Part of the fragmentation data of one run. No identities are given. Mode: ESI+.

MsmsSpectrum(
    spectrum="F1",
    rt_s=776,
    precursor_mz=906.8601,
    masses=[804.8189,767.9761,762.8115,757.8507,570.8370,567.8927,566.8735,537.9087,532.9261,507.1186,500.8459,498.8949,489.8965,431.9197,430.9041,362.9185,356.1398,327.2207,294.9325,228.9491,227.9517,226.9477,226.2059,217.0866,205.0398,200.9471,158.9602,134.9988],
    heights=[143,135,129,126,146,129,241,123,135,126,160,598,182,253,758,704,132,166,283,309,157,999,129,129,152,278,233,166]
)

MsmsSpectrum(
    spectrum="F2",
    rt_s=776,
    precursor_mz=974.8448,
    masses=[838.9069,838.8187,813.5087,812.8788,770.8311,728.8177,702.8574,684.8072,635.8135,634.8748,632.0804,600.8247,567.8828,566.8745,539.9230,498.8937,472.8896,436.0623,430.9032,420.8866,362.9204,326.8788,296.9380,294.9432,227.9453,226.9473,200.9426,158.9585],
    heights=[158,139,144,134,184,171,259,171,139,363,139,131,128,460,131,251,160,192,999,139,419,160,131,168,142,350,136,251]
)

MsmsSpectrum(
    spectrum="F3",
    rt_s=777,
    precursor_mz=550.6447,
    masses=[548.4979,504.2053,492.5209,469.3863,460.2558,404.9338,377.2310,363.1711,354.8827,345.1613,339.0070,336.9142,323.1081,318.3074,268.9375,265.9660,263.1143,226.9427,200.9424,171.0068,158.9556],
    heights=[599,533,346,626,293,786,533,520,599,599,560,666,626,493,746,400,653,453,933,999,520]
)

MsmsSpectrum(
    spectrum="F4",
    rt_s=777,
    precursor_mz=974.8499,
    masses=[916.8131,896.8077,888.7393,848.5685,838.8331,829.8488,779.7809,771.8521,702.8666,634.8683,608.8571,573.8702,567.8947,567.8626,566.8885,540.8948,498.8922,430.9078,378.9062,371.0944,362.9225,295.9470,294.9368,227.9504,226.9472,218.9133,174.9476,158.9583],
    heights=[175,142,181,139,184,191,133,162,630,534,162,139,320,152,999,139,485,708,136,145,349,191,204,139,598,188,152,369]
)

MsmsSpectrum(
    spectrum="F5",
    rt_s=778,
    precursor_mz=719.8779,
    masses=[716.6098,684.7613,648.5788,643.9445,608.8501,531.8839,516.7684,472.8884,465.2046,419.0959,393.3081,379.9199,378.9102,362.9145,347.1009,328.2216,294.9362,291.8800,244.9659,244.0666,242.9424,240.9642,228.9581,227.9520,226.9473,216.9255,200.9537,158.9575],
    heights=[175,175,178,234,156,208,156,240,172,182,165,337,500,415,182,159,266,149,195,159,149,165,182,201,999,188,295,152]
)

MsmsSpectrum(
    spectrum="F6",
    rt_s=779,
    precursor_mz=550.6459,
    masses=[549.1129,548.3670,520.5885,509.5409,485.3865,464.2512,447.2404,404.9083,376.3216,336.9116,313.1813,312.8820,311.2894,303.1617,299.9167,233.1495,226.9544,208.9544,200.9512,158.9711,107.9667],
    heights=[690,908,363,563,418,854,817,744,835,890,672,944,981,672,690,999,999,890,872,926,981]
)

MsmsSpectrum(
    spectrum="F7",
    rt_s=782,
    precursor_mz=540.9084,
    masses=[539.3224,538.6432,520.5939,473.1404,471.2419,417.2194,408.2276,392.1797,378.9250,336.9166,299.2661,294.9815,270.9762,265.9610,244.9339,230.9308,226.9481,218.9212,203.1017,202.9883,201.9518,200.9508,197.9837,197.1305,158.9638,134.9967,132.9823,129.9859],
    heights=[133,133,96,116,133,116,223,145,90,96,104,139,104,159,104,98,266,107,153,67,255,999,107,81,171,287,153,101]
)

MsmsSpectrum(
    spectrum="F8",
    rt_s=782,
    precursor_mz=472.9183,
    masses=[471.3629,471.3273,467.9427,460.3238,453.3181,426.0338,425.9229,407.2751,405.2374,398.1574,364.9471,330.8908,321.1778,311.0090,270.9827,257.0913,230.9217,214.0196,203.0705,203.0336,201.9518,200.9509,191.1741,135.0004,132.9892,129.9882,123.0404,117.0530],
    heights=[287,575,144,281,312,137,131,187,325,375,400,162,287,244,375,456,343,262,350,362,393,999,112,375,381,262,175,337]
)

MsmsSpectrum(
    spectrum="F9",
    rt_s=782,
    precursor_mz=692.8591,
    masses=[624.8488,598.8029,574.8817,530.8543,514.8746,483.3288,474.8996,472.9067,465.2205,430.9128,422.8767,420.8828,393.3195,362.9307,358.1206,354.8951,352.8974,337.9256,336.9264,326.8522,294.9427,284.9068,276.1242,254.9450,226.9509,218.9181,216.9213,201.9462],
    heights=[99,119,134,136,102,102,143,125,104,130,117,110,99,292,117,199,359,162,192,110,145,149,110,115,999,151,696,123]
)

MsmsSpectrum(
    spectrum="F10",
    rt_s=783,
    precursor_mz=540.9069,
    masses=[539.3222,524.2874,521.2705,481.1871,471.7603,455.2225,454.9041,393.2838,390.1013,385.1721,358.1055,328.2352,311.9221,309.1656,298.9287,294.1616,268.9487,242.9165,230.9398,226.9591,201.9517,200.9520,199.0520,181.0747,173.0825,158.9638,134.9993,132.9891],
    heights=[110,223,107,113,121,127,116,147,116,130,99,107,141,102,113,104,110,121,130,152,358,999,147,127,110,291,189,169]
)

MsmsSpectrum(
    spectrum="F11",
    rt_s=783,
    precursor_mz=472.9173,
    masses=[471.3173,457.4843,452.1789,430.2752,407.2831,387.1745,283.1125,269.0728,267.0916,259.0478,245.1487,242.9941,231.9116,226.9528,221.1618,203.0648,202.9513,201.2058,200.9539,135.0068],
    heights=[654,301,264,309,242,389,264,301,309,330,323,228,345,220,360,485,301,118,999,779]
)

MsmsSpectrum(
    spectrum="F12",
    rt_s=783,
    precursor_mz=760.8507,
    masses=[660.8414,566.8787,488.9276,472.8929,430.9091,422.8756,420.9552,420.8904,404.9191,393.3014,363.9232,362.9248,355.0764,354.8940,352.8987,340.1498,336.9276,294.9348,285.9344,284.9640,284.9102,283.0858,270.9761,227.9537,226.9499,216.9232,158.9623,135.0049],
    heights=[245,178,208,278,268,228,221,295,355,164,168,503,225,557,506,215,231,369,181,184,171,164,168,211,999,637,382,174]
)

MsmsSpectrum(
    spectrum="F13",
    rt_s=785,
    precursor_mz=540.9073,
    masses=[539.3960,539.1649,497.3998,475.3147,378.9066,362.9270,336.9305,323.1172,310.9281,279.1549,246.9343,242.9382,238.8670,226.9535,208.0667,203.0675,202.9513,201.9771,201.9573,200.9516,190.9182,181.0853,174.9517,163.0725,159.9691,158.9638,134.9979,90.9715],
    heights=[46,52,69,60,80,48,50,76,88,44,49,49,62,226,60,72,52,29,50,999,72,29,133,65,70,169,54,60]
)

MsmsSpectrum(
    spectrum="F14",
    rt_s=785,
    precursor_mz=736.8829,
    masses=[728.8034,702.8713,702.7886,650.8568,621.9600,600.8636,566.8908,530.8590,500.9277,498.8953,464.8479,462.8719,430.9129,404.9167,396.8850,394.7968,362.9288,355.2601,352.8933,328.8989,294.9379,227.9570,226.9507,216.9232,200.9497,158.9622,125.0219,106.9476],
    heights=[134,198,145,160,147,165,223,155,147,140,142,132,302,142,162,150,492,132,145,142,203,140,999,134,132,423,150,162]
)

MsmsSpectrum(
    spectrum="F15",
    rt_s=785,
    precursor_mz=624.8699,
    masses=[563.3823,560.8107,555.7792,502.8822,489.8873,488.8804,485.9046,472.9064,430.9154,422.9051,422.8674,421.8853,420.8827,419.9471,404.9162,367.1820,362.9221,354.8954,352.8961,336.9261,299.9101,294.9380,277.9377,227.9581,226.9497,216.9243,200.9546,158.9620],
    heights=[121,116,121,133,104,157,150,161,432,104,145,130,375,126,128,107,309,251,823,123,126,157,133,116,999,413,128,451]
)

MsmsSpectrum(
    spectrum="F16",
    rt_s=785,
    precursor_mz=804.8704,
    masses=[772.9334,710.3588,704.8848,702.8623,694.8550,634.8770,600.8490,598.8517,597.8484,571.8600,566.8830,532.8773,530.8665,498.8934,432.9129,431.9156,430.9085,415.1850,394.8884,366.2216,362.9294,336.9310,294.9403,242.9258,227.9462,226.9518,201.9602,158.9639],
    heights=[172,158,165,330,161,186,158,417,193,161,298,154,533,252,182,172,558,193,210,154,519,165,175,158,203,999,165,407]
)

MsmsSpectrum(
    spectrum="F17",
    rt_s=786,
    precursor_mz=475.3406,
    masses=[473.4128,473.3391,473.2655,473.1487,469.3813,467.2365,444.0142,419.2784,399.2300,387.3270,346.0329,309.1619,270.9792,268.9583,243.9379,242.9413,227.0486,202.9852,202.8917,201.9565,200.9522,174.9490,173.0745,158.9913,158.9628,135.0037,134.8869,132.9890],
    heights=[201,246,128,201,168,117,341,262,179,179,218,234,229,290,374,385,195,257,156,352,999,491,307,262,536,285,117,302]
)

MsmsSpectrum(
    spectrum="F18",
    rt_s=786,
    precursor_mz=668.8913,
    masses=[634.8791,582.8584,566.8967,542.8680,530.8447,498.9000,488.8833,472.8936,468.9071,465.0366,464.8636,463.8700,431.9150,430.9159,404.9170,394.8825,379.9093,378.8820,362.9236,352.9007,336.9202,294.9354,227.9552,226.9509,200.9580,160.9648,158.9617,135.0072],
    heights=[94,77,169,94,123,394,77,110,89,72,75,84,117,500,126,140,77,78,711,86,114,289,84,999,84,83,134,78]
)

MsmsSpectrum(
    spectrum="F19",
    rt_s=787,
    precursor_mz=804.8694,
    masses=[771.8464,770.8467,763.8087,734.8546,702.8595,649.7654,640.8827,634.8915,601.3521,599.8596,598.8461,566.8896,530.8651,498.9007,472.9039,446.8915,440.9206,433.9171,430.9100,397.8871,362.9267,336.9236,294.9383,228.9629,227.9525,226.9516,200.9525,158.9630],
    heights=[104,172,112,131,114,100,98,196,112,108,131,264,282,425,110,127,100,106,323,114,200,121,155,114,131,999,174,172]
)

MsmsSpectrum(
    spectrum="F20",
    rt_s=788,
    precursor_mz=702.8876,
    masses=[566.8827,498.9005,431.9039,430.9129,362.9252,294.9377,226.9516,158.9636],
    heights=[32,55,22,144,362,122,999,89]
)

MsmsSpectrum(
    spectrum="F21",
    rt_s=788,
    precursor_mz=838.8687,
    masses=[791.8145,770.8337,702.8587,699.3890,650.7951,635.8778,634.8723,568.8809,567.8766,566.9395,566.8897,564.8832,499.9032,498.9025,435.1929,431.9173,430.9123,430.7908,427.8301,363.9268,362.9264,296.9531,294.9383,292.9201,226.9516,158.9641,128.9486,116.9043],
    heights=[43,35,61,43,46,62,71,55,37,47,108,38,34,256,39,94,999,46,40,190,657,47,220,36,634,206,41,38]
)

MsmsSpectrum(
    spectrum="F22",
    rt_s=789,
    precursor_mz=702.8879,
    masses=[699.3896,530.8605,518.8648,450.8846,430.9144,416.8598,404.9046,403.3922,363.9274,362.9762,362.9269,359.8775,352.8857,310.9280,308.8890,301.1417,296.9430,295.9391,294.9382,249.1156,228.9518,227.9564,226.9513,200.9573,177.0877,159.9665,158.9626,122.0973],
    heights=[22,26,24,24,110,28,23,28,40,25,310,26,28,21,22,29,24,23,191,22,22,66,999,26,26,24,189,33]
)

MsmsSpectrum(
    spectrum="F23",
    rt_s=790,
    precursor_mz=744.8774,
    masses=[741.7222,630.3461,598.8511,583.8871,558.4189,558.3578,540.8869,498.9089,494.8286,442.8785,421.1796,404.9566,404.9153,401.2048,362.9257,359.2624,337.9338,336.9239,313.1921,309.8796,294.9470,280.8932,268.9420,226.9510,216.9232,200.9493,178.1115,158.9629],
    heights=[108,112,141,110,108,121,175,130,135,121,130,180,696,110,110,123,292,849,105,110,130,108,115,480,123,999,117,213]
)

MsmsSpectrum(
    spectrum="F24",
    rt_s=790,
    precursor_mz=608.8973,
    masses=[582.8577,505.2908,494.8015,486.7246,466.8403,446.9078,442.8654,419.1883,378.9137,355.0721,339.1296,338.9353,336.9271,334.8734,310.9312,306.9016,298.9179,294.9570,288.9280,280.8969,227.9579,226.9473,223.0953,216.9200,202.9510,201.9525,200.9516,158.9620],
    heights=[69,75,68,65,59,57,69,61,50,62,59,66,322,49,66,67,66,68,52,61,75,286,93,54,51,94,999,48]
)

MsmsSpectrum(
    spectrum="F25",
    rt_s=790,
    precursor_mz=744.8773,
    masses=[652.7460,586.6115,578.9006,514.8848,498.8560,472.9008,444.8654,443.1754,440.9076,430.9128,406.9491,405.9211,404.9144,385.2379,384.9293,356.9082,349.1902,337.9255,336.9243,268.9411,265.9637,242.9378,242.9130,238.9035,226.9491,200.9504,158.9612,109.0966],
    heights=[150,116,119,114,112,228,143,116,109,131,124,204,604,114,109,109,145,252,999,131,143,138,114,119,706,640,352,112]
)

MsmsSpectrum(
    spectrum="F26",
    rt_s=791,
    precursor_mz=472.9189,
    masses=[350.8620,336.9379,334.8879,334.8552,326.9019,325.3565,311.9357,310.9137,292.8961,290.9409,279.1944,263.1443,246.9433,229.0470,226.9524,211.0944,200.9494,176.9631,174.9541,164.9379,159.1141,158.9610,134.0145,132.8352,48.0432],
    heights=[171,244,166,118,260,93,231,130,252,195,195,195,130,166,276,118,999,235,357,162,158,183,211,227,154]
)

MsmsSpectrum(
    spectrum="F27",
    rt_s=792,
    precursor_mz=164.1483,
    masses=[155.1300,150.1242,149.1186,148.1120,148.0805,145.0903,137.8497,136.1469,136.1060,135.1030,134.0961,134.0511,133.0759,132.0837,121.1072,121.0874,120.0803,119.0723,118.0646,115.0565,106.0580,98.9542,93.0540,91.0491],
    heights=[49,27,305,64,100,103,46,29,81,999,798,62,86,78,120,66,73,81,79,73,74,76,84,78]
)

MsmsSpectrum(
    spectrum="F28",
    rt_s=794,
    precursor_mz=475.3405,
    masses=[473.3151,459.2432,445.2223,430.8857,411.8295,380.9026,376.8776,371.9869,363.2527,358.8849,348.8667,346.8845,333.8508,308.8922,306.0411,300.9238,297.8488,297.0807,294.8886,292.9032,242.9218,226.9554,225.0705,202.0645,200.9594,182.9458,158.9651,135.0047],
    heights=[556,683,594,632,556,607,809,518,645,721,645,518,645,569,683,531,544,670,619,569,999,506,683,733,708,619,594,518]
)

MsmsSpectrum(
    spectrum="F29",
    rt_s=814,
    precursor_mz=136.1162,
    masses=[136.1159,134.0946,132.8973,122.0775,121.9017,121.0866,120.9346,120.0791,119.0770,116.9304,106.0632,105.0534,88.9498],
    heights=[213,184,68,90,94,999,53,296,131,114,116,94,134]
)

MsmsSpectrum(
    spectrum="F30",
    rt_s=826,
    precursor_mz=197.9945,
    masses=[194.9931,194.9126,192.9819,176.9790,175.9720,174.9706,170.9682,169.0757,168.9626,158.9702,157.9693,156.9635,150.9501,148.9444,140.9826,140.9577,139.9495,138.9530,136.9823,134.9402,122.9698,122.9462,120.9529,120.9368,117.9310,103.0224,97.9868,96.9611],
    heights=[109,112,212,691,189,672,169,212,182,704,126,549,126,218,189,645,179,999,149,185,112,202,142,202,162,195,149,136]
)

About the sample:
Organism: Acropora yongei
Instrument: maXis
Study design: Acropora yongei corals were examined for changes in platelet-activating factor (PAF) and related lipids under tissue growth, shading versus higher UV light, and competitive interactions.
Sample: method: C18 UPLC, positive ESI, maXis Q-TOF; material: coral tissue extract; extract: 70% methanol
Study: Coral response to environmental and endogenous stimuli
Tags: coral, bleaching, growth, ontogeny
